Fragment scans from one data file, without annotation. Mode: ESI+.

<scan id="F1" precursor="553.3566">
<ms2>
  <peak mz="84.961" intensity="999"/>
  <peak mz="102.128" intensity="336"/>
  <peak mz="319.198" intensity="31"/>
  <peak mz="321.213" intensity="64"/>
  <peak mz="361.274" intensity="46"/>
  <peak mz="364.263" intensity="15"/>
  <peak mz="478.334" intensity="40"/>
</ms2>
</scan>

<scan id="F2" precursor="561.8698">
<ms2>
  <peak mz="84.961" intensity="999"/>
  <peak mz="102.128" intensity="336"/>
  <peak mz="321.213" intensity="64"/>
  <peak mz="361.274" intensity="46"/>
  <peak mz="364.263" intensity="15"/>
  <peak mz="478.334" intensity="36"/>
  <peak mz="521.330" intensity="36"/>
</ms2>
</scan>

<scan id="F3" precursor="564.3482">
<ms2>
  <peak mz="364.263" intensity="415"/>
  <peak mz="521.330" intensity="999"/>
</ms2>
</scan>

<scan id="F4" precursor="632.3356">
<ms2>
  <peak mz="58.067" intensity="16"/>
  <peak mz="81.071" intensity="14"/>
  <peak mz="84.961" intensity="999"/>
  <peak mz="95.087" intensity="55"/>
  <peak mz="319.198" intensity="31"/>
  <peak mz="321.213" intensity="64"/>
  <peak mz="364.263" intensity="15"/>
  <peak mz="478.334" intensity="36"/>
  <peak mz="606.554" intensity="45"/>
</ms2>
</scan>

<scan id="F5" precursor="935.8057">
<ms2>
  <peak mz="90.977" intensity="999"/>
  <peak mz="106.951" intensity="107"/>
  <peak mz="122.925" intensity="15"/>
  <peak mz="158.965" intensity="322"/>
  <peak mz="174.939" intensity="24"/>
  <peak mz="219.084" intensity="10"/>
  <peak mz="226.953" intensity="615"/>
  <peak mz="227.957" intensity="11"/>
  <peak mz="242.927" intensity="86"/>
</ms2>
</scan>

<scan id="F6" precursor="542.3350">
<ms2>
  <peak mz="144.077" intensity="999"/>
</ms2>
</scan>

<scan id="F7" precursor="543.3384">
<ms2>
  <peak mz="69.071" intensity="96"/>
  <peak mz="102.128" intensity="999"/>
  <peak mz="144.077" intensity="22"/>
</ms2>
</scan>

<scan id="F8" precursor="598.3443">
<ms2>
  <peak mz="84.960" intensity="31"/>
  <peak mz="184.074" intensity="999"/>
  <peak mz="185.077" intensity="30"/>
</ms2>
</scan>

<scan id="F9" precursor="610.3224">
<ms2>
  <peak mz="84.960" intensity="999"/>
  <peak mz="86.097" intensity="411"/>
  <peak mz="98.963" intensity="56"/>
  <peak mz="102.128" intensity="377"/>
  <peak mz="104.108" intensity="94"/>
  <peak mz="186.079" intensity="98"/>
  <peak mz="264.271" intensity="14"/>
  <peak mz="321.213" intensity="62"/>
  <peak mz="361.275" intensity="59"/>
  <peak mz="364.263" intensity="12"/>
  <peak mz="478.331" intensity="32"/>
  <peak mz="599.501" intensity="16"/>
  <peak mz="606.559" intensity="38"/>
</ms2>
</scan>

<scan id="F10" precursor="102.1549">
<ms2>
  <peak mz="57.071" intensity="999"/>
  <peak mz="84.960" intensity="960"/>
  <peak mz="86.097" intensity="406"/>
</ms2>
</scan>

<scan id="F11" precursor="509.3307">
<ms2>
  <peak mz="69.071" intensity="46"/>
  <peak mz="84.960" intensity="999"/>
  <peak mz="102.129" intensity="395"/>
  <peak mz="163.018" intensity="14"/>
  <peak mz="264.270" intensity="14"/>
  <peak mz="321.212" intensity="62"/>
  <peak mz="499.317" intensity="29"/>
</ms2>
</scan>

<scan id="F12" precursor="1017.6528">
<ms2>
  <peak mz="69.071" intensity="34"/>
  <peak mz="84.960" intensity="736"/>
  <peak mz="102.129" intensity="291"/>
  <peak mz="163.018" intensity="10"/>
  <peak mz="264.270" intensity="10"/>
  <peak mz="321.212" intensity="46"/>
  <peak mz="498.315" intensity="526"/>
  <peak mz="498.816" intensity="273"/>
  <peak mz="499.317" intensity="21"/>
  <peak mz="520.327" intensity="999"/>
  <peak mz="520.830" intensity="452"/>
  <peak mz="542.340" intensity="952"/>
  <peak mz="542.843" intensity="473"/>
  <peak mz="564.354" intensity="671"/>
  <peak mz="564.856" intensity="367"/>
  <peak mz="577.517" intensity="35"/>
  <peak mz="586.367" intensity="459"/>
  <peak mz="586.869" intensity="268"/>
  <peak mz="608.380" intensity="335"/>
  <peak mz="608.882" intensity="213"/>
  <peak mz="973.639" intensity="140"/>
  <peak mz="1017.662" intensity="13"/>
</ms2>
</scan>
